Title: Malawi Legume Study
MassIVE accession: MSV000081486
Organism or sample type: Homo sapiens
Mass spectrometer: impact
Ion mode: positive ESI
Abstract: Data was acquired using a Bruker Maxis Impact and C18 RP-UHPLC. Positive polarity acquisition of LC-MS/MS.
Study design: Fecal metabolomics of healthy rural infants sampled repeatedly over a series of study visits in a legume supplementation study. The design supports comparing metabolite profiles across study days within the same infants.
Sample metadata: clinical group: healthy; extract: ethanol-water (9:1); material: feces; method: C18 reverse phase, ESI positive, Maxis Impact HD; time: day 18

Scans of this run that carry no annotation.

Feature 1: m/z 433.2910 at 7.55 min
433.2925 (1.000) 166.0890 (0.271) 167.0942 (0.091)
431.3439 (0.072) 430.3293 (0.058) 398.6994 (0.053)
120.0849 (0.046) 121.0741 (0.046) 239.0375 (0.046)
141.0033 (0.039) 311.2962 (0.039) 368.2336 (0.039)
172.0392 (0.037) 287.1659 (0.037) 393.3082 (0.037)
399.3576 (0.037) 243.2121 (0.032) 311.1888 (0.032)

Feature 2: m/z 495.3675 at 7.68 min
495.3668 (1.000) 85.1052 (0.117) 258.7527 (0.117)
355.3254 (0.117) 313.2122 (0.114) 211.1386 (0.103)
333.2010 (0.093) 480.4911 (0.093) 393.2833 (0.086)
471.2278 (0.086) 250.9923 (0.083) 253.1549 (0.083)
305.8211 (0.083) 476.4173 (0.079) 140.9668 (0.076)
217.1665 (0.076) 104.1117 (0.069) 270.1249 (0.069)

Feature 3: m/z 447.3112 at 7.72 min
447.3117 (1.000) 264.2700 (0.065) 353.1291 (0.061)
445.3063 (0.059) 145.0877 (0.057) 445.2726 (0.055)
95.0892 (0.051) 83.0908 (0.049) 328.2247 (0.049)
132.9688 (0.047) 307.1235 (0.047) 321.1055 (0.047)
312.8337 (0.045) 384.3281 (0.041) 263.8642 (0.037)
339.2789 (0.037) 444.3098 (0.035) 191.0212 (0.032)

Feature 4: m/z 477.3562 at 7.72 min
477.3518 (1.000) 195.0974 (0.128) 475.3405 (0.103)
208.0771 (0.096) 80.9513 (0.075) 434.2335 (0.075)
340.0130 (0.068) 349.2795 (0.065) 345.2402 (0.063)
270.9612 (0.061) 475.4164 (0.061) 90.9822 (0.058)
438.2541 (0.056) 414.3988 (0.051) 475.2803 (0.051)
122.0581 (0.049) 167.0705 (0.047) 339.2923 (0.047)

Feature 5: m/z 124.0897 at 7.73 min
124.0907 (1.000) 116.9748 (0.115) 81.0404 (0.056)
83.0687 (0.056)

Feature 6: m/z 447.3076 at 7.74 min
447.3073 (1.000) 377.3763 (0.028) 345.2885 (0.025)
404.2290 (0.024) 424.7718 (0.023) 445.3465 (0.023)
97.0333 (0.022) 184.1022 (0.022) 445.2845 (0.021)
82.9527 (0.020) 315.1101 (0.020) 428.3209 (0.020)
445.3813 (0.020) 149.0286 (0.019) 211.1584 (0.018)
404.1951 (0.018) 141.0246 (0.017) 429.7759 (0.017)

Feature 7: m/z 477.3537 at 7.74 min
477.3602 (1.000) 195.1028 (0.254) 439.3297 (0.124)
419.2379 (0.109) 407.2998 (0.106) 176.0726 (0.071)
138.0974 (0.068) 449.2316 (0.068) 197.1089 (0.065)
339.2881 (0.065) 207.9414 (0.062) 259.9274 (0.062)
225.2216 (0.059) 309.3370 (0.059) 408.3199 (0.059)
475.3315 (0.059) 195.0661 (0.056) 326.0127 (0.056)

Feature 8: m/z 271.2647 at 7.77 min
271.2676 (1.000) 85.1062 (0.196) 89.0631 (0.163)
83.0914 (0.106) 97.0729 (0.097) 97.1040 (0.097)
143.1134 (0.090) 139.1161 (0.087) 113.0655 (0.071)
103.0841 (0.066) 163.1360 (0.066) 137.1206 (0.061)
153.1304 (0.057) 184.8958 (0.057) 174.1554 (0.052)
210.1249 (0.052) 125.0994 (0.047) 113.1006 (0.045)

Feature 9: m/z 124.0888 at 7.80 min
124.0902 (1.000) 83.0655 (0.040)

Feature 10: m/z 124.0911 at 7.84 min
124.0908 (1.000) 115.9666 (0.036) 83.0610 (0.028)

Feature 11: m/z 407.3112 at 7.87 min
407.3166 (1.000) 111.1242 (0.112) 140.0440 (0.094)
359.2542 (0.094) 375.1625 (0.091) 181.0894 (0.076)
99.0852 (0.066) 360.3271 (0.066) 405.2550 (0.066)
405.3323 (0.066) 150.0469 (0.060) 127.0418 (0.057)
333.1538 (0.054) 184.0741 (0.048)

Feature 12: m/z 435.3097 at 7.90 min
435.3086 (1.000) 114.0241 (0.161) 433.3830 (0.148)
268.0069 (0.097) 335.1424 (0.092) 392.3861 (0.089)
137.1086 (0.070) 182.9670 (0.067) 200.9877 (0.050)
233.9407 (0.050) 130.0682 (0.047) 236.8315 (0.047)

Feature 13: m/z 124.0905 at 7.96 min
124.0911 (1.000) 84.0610 (0.051) 83.0676 (0.044)
115.9681 (0.029)

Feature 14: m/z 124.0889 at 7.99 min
124.0905 (1.000) 115.9694 (0.030)

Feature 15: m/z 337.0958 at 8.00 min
335.1931 (1.000) 240.2428 (0.907) 164.8767 (0.688)
296.2102 (0.688) 237.1525 (0.656) 109.0646 (0.563)
296.1585 (0.531) 209.0373 (0.500)

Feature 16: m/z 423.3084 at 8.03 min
423.3067 (1.000) 395.2325 (0.169) 421.2324 (0.112)
397.2258 (0.101) 359.2036 (0.088) 145.0209 (0.081)
191.0135 (0.078) 185.0111 (0.074) 313.2780 (0.074)
155.0757 (0.071) 378.2421 (0.069) 199.0125 (0.066)
183.1398 (0.064) 400.2480 (0.064) 176.9902 (0.063)
421.2002 (0.060) 342.1897 (0.058) 319.8945 (0.056)

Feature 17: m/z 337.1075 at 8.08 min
337.1089 (1.000) 335.3094 (0.084) 126.1001 (0.077)
298.3211 (0.072) 272.8799 (0.066) 256.2682 (0.064)
298.9150 (0.054) 317.2955 (0.054)

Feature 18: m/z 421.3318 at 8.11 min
421.3268 (1.000) 133.1003 (0.081) 365.3297 (0.066)
419.3191 (0.064) 139.0741 (0.062) 313.2998 (0.054)
216.9242 (0.048) 343.2957 (0.046) 402.3555 (0.046)
171.1186 (0.044) 366.3149 (0.044) 385.3345 (0.043)
396.2364 (0.043) 419.4072 (0.039) 356.3492 (0.037)
377.3171 (0.037) 157.0100 (0.035) 203.0200 (0.033)

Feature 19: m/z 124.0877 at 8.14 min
124.0911 (1.000) 115.9678 (0.058) 116.9736 (0.029)

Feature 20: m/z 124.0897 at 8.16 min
124.0909 (1.000) 83.0642 (0.063)

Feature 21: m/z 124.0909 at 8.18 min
124.0905 (1.000) 115.9700 (0.027)

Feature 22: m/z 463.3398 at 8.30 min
463.3387 (1.000) 461.2461 (0.060) 241.1542 (0.048)
94.0733 (0.046) 97.0935 (0.044) 339.3005 (0.042)
142.0331 (0.041) 288.1768 (0.041) 310.3081 (0.039)
352.0321 (0.037) 226.9536 (0.035) 284.9958 (0.035)
406.3326 (0.035) 115.0799 (0.034) 178.1253 (0.032)
184.9495 (0.032) 322.2504 (0.032) 431.3406 (0.032)

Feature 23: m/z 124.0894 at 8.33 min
124.0912 (1.000) 112.9663 (0.023) 116.9588 (0.022)
115.9682 (0.021) 113.9677 (0.017) 83.0650 (0.015)

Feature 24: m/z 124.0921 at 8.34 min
124.0904 (1.000) 83.0644 (0.066) 106.8605 (0.042)
119.9549 (0.025)

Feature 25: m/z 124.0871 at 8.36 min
124.0911 (1.000) 115.9697 (0.051) 116.9757 (0.024)
108.0671 (0.023)

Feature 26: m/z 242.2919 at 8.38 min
242.2889 (1.000) 85.1050 (0.160) 184.8909 (0.135)
225.1754 (0.060)

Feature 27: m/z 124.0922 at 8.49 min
124.0906 (1.000) 116.9749 (0.043) 84.0598 (0.019)
83.0678 (0.014)

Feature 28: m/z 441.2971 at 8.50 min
441.2933 (1.000) 439.4030 (0.120) 111.1211 (0.117)
191.0055 (0.113) 353.3761 (0.100) 107.9679 (0.097)
80.9558 (0.094) 225.0560 (0.087) 273.1109 (0.087)
318.1410 (0.084) 328.9865 (0.084) 394.7538 (0.081)
168.0818 (0.078) 226.2555 (0.078) 324.8100 (0.068)
145.1181 (0.065) 301.2938 (0.065) 230.8655 (0.061)

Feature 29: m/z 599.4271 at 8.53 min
599.4321 (1.000) 261.1468 (0.041) 597.4604 (0.027)
321.2560 (0.021) 339.2926 (0.021) 581.4892 (0.021)
317.1697 (0.021) 221.1556 (0.020) 286.2517 (0.018)
213.1443 (0.017) 318.1730 (0.016) 319.2251 (0.016)
371.0578 (0.016) 225.0440 (0.015) 265.1756 (0.015)
488.7888 (0.015) 133.1094 (0.014) 245.9095 (0.014)

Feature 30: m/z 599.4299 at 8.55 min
599.4306 (1.000) 317.1776 (0.088) 261.1418 (0.055)
581.4452 (0.041) 339.2841 (0.036) 83.0934 (0.026)
97.0683 (0.026) 262.1489 (0.026) 597.4058 (0.026)
319.2245 (0.025) 597.4429 (0.024) 340.2961 (0.023)
435.3327 (0.023) 467.2555 (0.023) 597.6227 (0.022)
175.1369 (0.021) 504.6743 (0.021) 179.1092 (0.021)

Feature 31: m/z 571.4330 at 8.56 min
571.4380 (1.000) 291.1920 (0.136) 275.2032 (0.134)
553.4247 (0.109) 477.0648 (0.100) 550.4474 (0.092)
293.1787 (0.089) 87.0472 (0.086) 289.1480 (0.086)
241.1883 (0.084) 276.1999 (0.084) 143.0817 (0.081)
293.2236 (0.078) 568.5795 (0.078) 165.1284 (0.075)
189.1657 (0.075) 309.1766 (0.075) 90.9800 (0.072)

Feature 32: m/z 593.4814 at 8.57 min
293.2136 (1.000) 294.2143 (0.165) 311.2191 (0.130)
99.0878 (0.087) 591.4580 (0.080) 590.4573 (0.071)
211.1351 (0.066) 572.4642 (0.066) 297.2439 (0.064)
336.3812 (0.064) 310.1761 (0.062) 134.1076 (0.060)
263.2390 (0.059) 310.8048 (0.059) 549.3336 (0.059)
83.0899 (0.055) 310.3106 (0.055) 313.2732 (0.055)

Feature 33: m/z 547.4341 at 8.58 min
547.4389 (1.000) 95.0728 (0.272) 545.3806 (0.217)
131.0936 (0.180) 187.1442 (0.171) 298.3470 (0.171)
81.0765 (0.161) 269.1881 (0.157) 529.3806 (0.152)
79.0622 (0.147) 363.2871 (0.147) 244.1751 (0.138)
352.8015 (0.138) 495.3239 (0.138) 247.2066 (0.129)
250.1579 (0.129) 311.2544 (0.129) 410.7345 (0.129)

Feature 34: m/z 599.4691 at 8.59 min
597.4511 (1.000) 597.5941 (0.506) 302.2115 (0.494)
597.3915 (0.481) 319.2232 (0.407) 81.0382 (0.395)
344.8132 (0.395) 283.2679 (0.383) 321.2409 (0.370)
596.8937 (0.358) 179.1434 (0.345) 342.2397 (0.345)
189.1533 (0.333) 193.1243 (0.333) 226.9584 (0.333)
581.4942 (0.333) 85.1054 (0.321) 596.6104 (0.321)

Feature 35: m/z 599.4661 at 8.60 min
599.4606 (1.000) 581.4501 (0.123) 184.8918 (0.113)
319.2333 (0.111) 582.4616 (0.100) 596.4722 (0.095)
317.2177 (0.085) 315.1905 (0.083) 281.2167 (0.065)
597.4340 (0.063) 318.2177 (0.056) 538.7430 (0.056)
89.0609 (0.047) 416.9664 (0.047) 117.0954 (0.045)
432.9608 (0.045) 113.0906 (0.043) 299.2523 (0.043)

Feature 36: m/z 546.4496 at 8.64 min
546.4476 (1.000) 117.0961 (0.104) 352.7869 (0.090)
166.1288 (0.078) 522.0806 (0.070) 502.8758 (0.068)
263.1591 (0.064) 133.1088 (0.060) 379.2112 (0.060)
194.0944 (0.058) 139.0506 (0.056) 352.2983 (0.056)
544.4000 (0.056) 173.1555 (0.054) 103.0479 (0.052)
175.1359 (0.052) 249.1666 (0.052) 229.1720 (0.050)

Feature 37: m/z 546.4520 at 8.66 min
546.4549 (1.000) 135.1229 (0.174) 341.2879 (0.123)
129.0732 (0.102) 101.8696 (0.099) 261.7390 (0.096)
544.2045 (0.096) 278.2542 (0.091) 319.2142 (0.091)
211.1399 (0.088) 388.8484 (0.088) 407.1881 (0.086)
93.0735 (0.083) 525.4666 (0.080) 288.2675 (0.075)
530.3331 (0.070) 214.9956 (0.067) 320.2551 (0.067)

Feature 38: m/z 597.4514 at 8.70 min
597.4495 (1.000) 319.2238 (0.457) 317.2111 (0.245)
261.2226 (0.209) 595.4387 (0.205) 576.5545 (0.185)
236.2402 (0.179) 315.1938 (0.139) 160.9767 (0.136)
277.2173 (0.126) 348.2778 (0.119) 530.8697 (0.119)
431.1261 (0.109) 424.7290 (0.106) 583.4122 (0.106)
280.2327 (0.103) 295.2299 (0.103) 529.3909 (0.103)

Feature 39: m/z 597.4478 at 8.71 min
597.4492 (1.000) 315.1952 (0.180) 319.2217 (0.083)
595.4268 (0.079) 265.2732 (0.054) 317.2149 (0.053)
279.2371 (0.048) 264.2699 (0.044) 576.5865 (0.037)
226.9521 (0.032) 571.7308 (0.030) 577.3472 (0.030)
240.0660 (0.029) 304.8279 (0.029) 315.2563 (0.029)
137.0670 (0.027) 215.1110 (0.026) 316.1910 (0.026)

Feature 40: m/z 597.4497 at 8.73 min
597.4467 (1.000) 315.1930 (0.204) 595.4343 (0.118)
319.2281 (0.044) 316.1948 (0.036) 264.2698 (0.031)
279.2363 (0.026) 84.9866 (0.022) 109.1052 (0.022)
352.9879 (0.020) 226.9567 (0.020) 153.1312 (0.019)
280.2353 (0.019) 562.4955 (0.019) 159.9765 (0.018)
458.3535 (0.018) 135.1176 (0.018) 190.9030 (0.017)

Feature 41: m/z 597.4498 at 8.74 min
597.4478 (1.000) 315.1944 (0.288) 595.4341 (0.232)
316.1974 (0.045) 576.5950 (0.038) 319.2334 (0.036)
264.2637 (0.033) 279.2350 (0.031) 576.5655 (0.026)
578.5770 (0.026) 226.9542 (0.026) 435.3703 (0.026)
471.3068 (0.024) 280.1321 (0.021) 284.2872 (0.021)
412.7565 (0.021) 139.0682 (0.020) 319.7393 (0.020)

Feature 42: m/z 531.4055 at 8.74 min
531.4059 (1.000) 226.9569 (0.192) 266.2892 (0.141)
234.2279 (0.135) 457.3675 (0.135) 283.2341 (0.104)
249.0978 (0.094) 414.7751 (0.094) 208.0962 (0.088)
413.3293 (0.084) 514.4766 (0.084) 123.1166 (0.081)
213.1599 (0.081) 271.2603 (0.081) 508.4933 (0.081)
167.1216 (0.077) 326.7893 (0.077) 471.4134 (0.077)

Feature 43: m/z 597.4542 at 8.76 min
597.4512 (1.000) 264.2680 (0.307) 595.4174 (0.202)
282.2827 (0.192) 315.1915 (0.182) 578.5798 (0.174)
323.2573 (0.156) 577.6352 (0.120) 264.2963 (0.113)
297.2512 (0.105) 111.1191 (0.100) 236.2451 (0.100)
577.5787 (0.100) 576.5727 (0.095) 214.0066 (0.092)
315.1460 (0.092) 264.1104 (0.087) 278.2190 (0.087)

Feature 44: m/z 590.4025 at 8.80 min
590.4003 (1.000) 587.5459 (0.917) 588.5530 (0.463)
587.4627 (0.312) 264.2701 (0.109) 259.2058 (0.107)
105.0731 (0.094) 505.7405 (0.073) 588.4673 (0.070)
280.8533 (0.068) 302.8263 (0.065) 313.2753 (0.065)
405.2149 (0.057) 530.3962 (0.055) 161.1362 (0.052)
588.4152 (0.052) 117.0986 (0.050) 314.1957 (0.050)

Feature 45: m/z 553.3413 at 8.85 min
497.2772 (1.000) 550.6317 (0.805) 551.6329 (0.359)
498.2787 (0.276) 553.3418 (0.081) 550.5804 (0.077)
190.9028 (0.071) 441.2187 (0.068) 384.7327 (0.059)
538.2987 (0.058) 499.2835 (0.057) 191.1154 (0.043)
419.7856 (0.042) 352.8221 (0.040) 540.0431 (0.040)

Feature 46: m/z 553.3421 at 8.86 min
497.2800 (1.000) 550.6284 (0.638) 498.2845 (0.366)
551.6321 (0.363) 499.2841 (0.099) 441.2266 (0.074)
553.3438 (0.068) 497.1350 (0.051)

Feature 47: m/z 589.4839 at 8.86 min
587.5469 (1.000) 589.4830 (0.255) 313.2743 (0.143)
259.2041 (0.136) 241.1989 (0.110) 587.4236 (0.103)
260.2101 (0.067) 264.2701 (0.059) 333.2476 (0.059)
497.2784 (0.052) 121.0988 (0.043)

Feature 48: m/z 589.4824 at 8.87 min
587.5495 (1.000) 589.4801 (0.257) 259.2074 (0.211)
313.2762 (0.180) 333.2443 (0.082) 587.4819 (0.061)
241.1986 (0.055) 571.4759 (0.054) 260.2093 (0.042)

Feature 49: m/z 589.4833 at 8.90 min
587.5487 (1.000) 589.4825 (0.294) 259.2076 (0.183)
333.2418 (0.109) 313.2728 (0.109) 260.2107 (0.051)
314.2785 (0.050) 241.1983 (0.044) 571.4726 (0.041)

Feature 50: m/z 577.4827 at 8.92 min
577.4762 (1.000) 277.2187 (0.797) 295.2278 (0.442)
575.4604 (0.406) 264.2714 (0.203) 278.2221 (0.186)
135.1202 (0.142) 265.2802 (0.111) 179.1410 (0.104)
306.2112 (0.104) 145.1055 (0.101) 151.1145 (0.099)
341.3235 (0.087) 236.2396 (0.082) 279.2261 (0.075)
111.1238 (0.068) 293.8533 (0.068) 139.1580 (0.063)

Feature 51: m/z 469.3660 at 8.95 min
469.3661 (1.000) 213.1070 (0.116) 90.9856 (0.096)
85.1106 (0.076) 466.2805 (0.076) 394.3242 (0.073)
215.0358 (0.060) 425.7322 (0.058) 261.2387 (0.055)
325.8108 (0.055) 420.7938 (0.055) 467.8141 (0.055)
360.2047 (0.050) 454.6982 (0.050) 426.3452 (0.043)
200.9532 (0.040) 269.9624 (0.040) 279.7953 (0.040)

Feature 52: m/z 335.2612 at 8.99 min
335.2598 (1.000) 81.0741 (0.256) 121.1046 (0.204)
333.1859 (0.204) 333.3201 (0.204) 333.1600 (0.175)
183.0221 (0.161) 291.7400 (0.137) 305.1028 (0.123)
82.9483 (0.118) 123.1161 (0.114) 296.1427 (0.114)
165.0361 (0.104) 171.1159 (0.104) 203.0796 (0.090)
216.8774 (0.090) 161.0964 (0.085) 197.0870 (0.085)

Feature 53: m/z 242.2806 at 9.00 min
184.8884 (1.000) 240.1531 (0.900) 228.8940 (0.867)
192.8774 (0.733)

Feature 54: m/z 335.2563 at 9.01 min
335.2606 (1.000) 83.1152 (0.870) 173.1334 (0.565)
249.1095 (0.543) 320.2750 (0.500) 184.8897 (0.435)
333.3315 (0.435) 293.1638 (0.413) 333.1537 (0.391)
206.8914 (0.370) 290.8234 (0.370)

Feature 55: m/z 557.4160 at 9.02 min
557.4177 (1.000) 284.8145 (0.130) 342.7766 (0.084)
123.1060 (0.077) 554.3947 (0.073) 352.8040 (0.071)
555.4424 (0.071) 280.2393 (0.069) 352.8652 (0.066)
243.2165 (0.062) 154.9563 (0.060) 231.1246 (0.060)
515.9611 (0.060) 509.9696 (0.059) 123.1248 (0.055)
80.9505 (0.051) 121.0974 (0.051) 299.2489 (0.051)

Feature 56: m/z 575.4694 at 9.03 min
319.2187 (1.000) 573.4134 (0.855) 277.2146 (0.710)
572.4702 (0.661) 163.1160 (0.645) 265.2650 (0.629)
503.8449 (0.629) 326.3801 (0.516) 185.8899 (0.500)
295.2248 (0.500) 337.1030 (0.500) 573.3806 (0.500)
573.5470 (0.500) 137.1328 (0.484) 572.4270 (0.484)
573.3378 (0.484) 133.1031 (0.452) 311.1336 (0.435)

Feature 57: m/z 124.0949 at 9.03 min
124.0909 (1.000) 123.0937 (0.118) 123.9719 (0.071)
123.7176 (0.013) 124.4722 (0.012)

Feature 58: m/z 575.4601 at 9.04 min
575.4673 (1.000) 319.2182 (0.255) 277.2171 (0.219)
573.4802 (0.185) 573.4486 (0.179) 123.1236 (0.142)
317.2139 (0.139) 283.2814 (0.136) 95.0883 (0.129)
300.3060 (0.129) 572.4294 (0.122) 573.3765 (0.116)
572.5135 (0.106) 191.1480 (0.103) 381.2544 (0.099)
573.1766 (0.099) 400.7386 (0.096) 572.9766 (0.093)

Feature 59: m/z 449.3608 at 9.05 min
449.3657 (1.000) 216.9243 (0.123) 332.8188 (0.107)
447.2863 (0.107) 286.7988 (0.091) 158.9674 (0.084)
319.1929 (0.084) 414.2857 (0.074) 237.1114 (0.065)
447.1289 (0.065) 447.3829 (0.065) 123.1208 (0.055)
317.1338 (0.055)

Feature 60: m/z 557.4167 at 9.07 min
557.4167 (1.000) 279.2344 (0.120) 280.2392 (0.057)
554.3652 (0.043) 226.9500 (0.040) 369.3984 (0.039)
216.9220 (0.037) 420.7936 (0.036) 555.5200 (0.030)
536.4987 (0.029) 227.9627 (0.027) 554.8748 (0.027)
153.0061 (0.026) 233.9141 (0.026) 352.3429 (0.026)
158.9632 (0.025) 265.2491 (0.025) 355.0696 (0.025)

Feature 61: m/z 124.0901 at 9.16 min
124.0905 (1.000) 83.0662 (0.030) 107.0658 (0.019)
97.0783 (0.013)

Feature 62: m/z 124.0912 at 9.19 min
124.0905 (1.000) 83.0633 (0.018) 116.9714 (0.009)
107.0666 (0.009)

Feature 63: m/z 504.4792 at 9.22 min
220.2081 (1.000) 234.2212 (0.457) 486.4712 (0.249)
235.2264 (0.180) 206.1922 (0.165) 487.4640 (0.140)
221.1931 (0.083) 109.9319 (0.065) 94.0574 (0.057)
504.4793 (0.055) 502.3086 (0.053) 191.1845 (0.051)
79.0596 (0.046) 108.0848 (0.044) 501.3742 (0.042)

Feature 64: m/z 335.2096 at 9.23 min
333.1942 (1.000) 333.3292 (0.939) 335.2050 (0.515)
261.2331 (0.455) 155.0043 (0.439) 286.1450 (0.424)
184.1669 (0.409) 131.0669 (0.394) 233.1870 (0.379)
267.0888 (0.364) 100.0764 (0.348) 274.1739 (0.348)
279.1414 (0.333) 95.0846 (0.318) 333.3700 (0.318)
171.0087 (0.303) 190.0035 (0.273) 319.2257 (0.273)

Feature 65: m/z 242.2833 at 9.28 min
85.1058 (1.000) 127.1556 (0.362)

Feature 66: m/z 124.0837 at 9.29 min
84.0518 (1.000) 84.0844 (0.638) 83.0665 (0.575)
115.9648 (0.553) 116.9758 (0.426)

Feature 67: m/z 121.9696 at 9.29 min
121.9719 (1.000) 122.1005 (0.369) 122.0712 (0.197)

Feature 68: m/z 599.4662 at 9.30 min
599.4647 (1.000) 319.2275 (0.235) 317.2041 (0.193)
226.9517 (0.078) 90.9813 (0.051) 533.4077 (0.050)
81.0753 (0.047) 318.2115 (0.046) 320.2273 (0.039)
280.2452 (0.035) 596.8898 (0.031) 430.9207 (0.028)
93.0763 (0.027) 488.7146 (0.027) 321.2428 (0.025)
529.3480 (0.025) 106.9610 (0.024) 298.2403 (0.024)

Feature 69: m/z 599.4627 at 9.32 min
599.4640 (1.000) 319.2234 (0.152) 226.9582 (0.138)
533.4105 (0.138) 317.2125 (0.112) 318.2134 (0.062)
339.2834 (0.050) 290.9510 (0.037) 301.3002 (0.037)
362.9229 (0.035) 534.4109 (0.035) 597.4827 (0.034)
184.8916 (0.030) 427.0696 (0.030) 468.0444 (0.029)
311.1591 (0.028) 366.3824 (0.028) 302.2166 (0.027)

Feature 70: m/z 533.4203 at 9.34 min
226.9544 (1.000) 531.3882 (0.472) 444.3791 (0.356)
533.4149 (0.287) 95.0897 (0.160) 183.1163 (0.138)
145.1092 (0.102) 160.1255 (0.102) 83.0661 (0.088)
237.1634 (0.088) 173.1262 (0.083) 201.1663 (0.083)
400.9920 (0.083) 531.4572 (0.083) 161.1366 (0.080)
177.1687 (0.080) 182.0947 (0.077) 282.2609 (0.077)

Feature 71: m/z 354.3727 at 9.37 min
354.3726 (1.000) 83.0900 (0.083) 285.2728 (0.061)
190.9017 (0.059) 270.9099 (0.053) 338.3482 (0.049)
336.3616 (0.047) 298.3153 (0.044) 338.3289 (0.041)
292.1598 (0.039) 279.2360 (0.031) 80.9537 (0.029)
241.0372 (0.027) 339.2609 (0.027)

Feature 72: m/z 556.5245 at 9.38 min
536.5027 (1.000) 264.2728 (0.923) 538.5154 (0.721)
537.5118 (0.605) 236.2389 (0.592) 556.5320 (0.580)
554.3729 (0.352) 553.3505 (0.227) 256.2656 (0.223)
518.4980 (0.219) 252.2594 (0.215) 519.5251 (0.210)
279.2300 (0.197) 254.2543 (0.185) 300.2916 (0.180)
224.2337 (0.176) 83.0952 (0.167) 253.2771 (0.155)

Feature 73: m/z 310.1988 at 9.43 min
143.0013 (1.000) 81.0762 (0.934) 163.1125 (0.844)
142.9598 (0.600) 293.1366 (0.578) 91.0617 (0.556)
186.0974 (0.556) 292.2608 (0.534) 107.9721 (0.445)
174.0083 (0.445) 189.0143 (0.445) 199.1019 (0.445)
239.1316 (0.445) 193.1190 (0.422) 249.0873 (0.422)
107.9532 (0.400) 223.1165 (0.400) 90.9818 (0.378)

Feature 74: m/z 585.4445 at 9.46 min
585.4509 (1.000) 265.2514 (0.138) 283.2614 (0.133)
284.2713 (0.131) 247.2450 (0.101) 582.3636 (0.093)
264.2759 (0.079) 191.1800 (0.071) 121.1061 (0.066)
527.3904 (0.063) 547.5179 (0.063) 177.1721 (0.051)
135.1193 (0.046) 139.1187 (0.042) 583.3779 (0.041)
95.0883 (0.039) 99.1192 (0.039) 527.3555 (0.039)
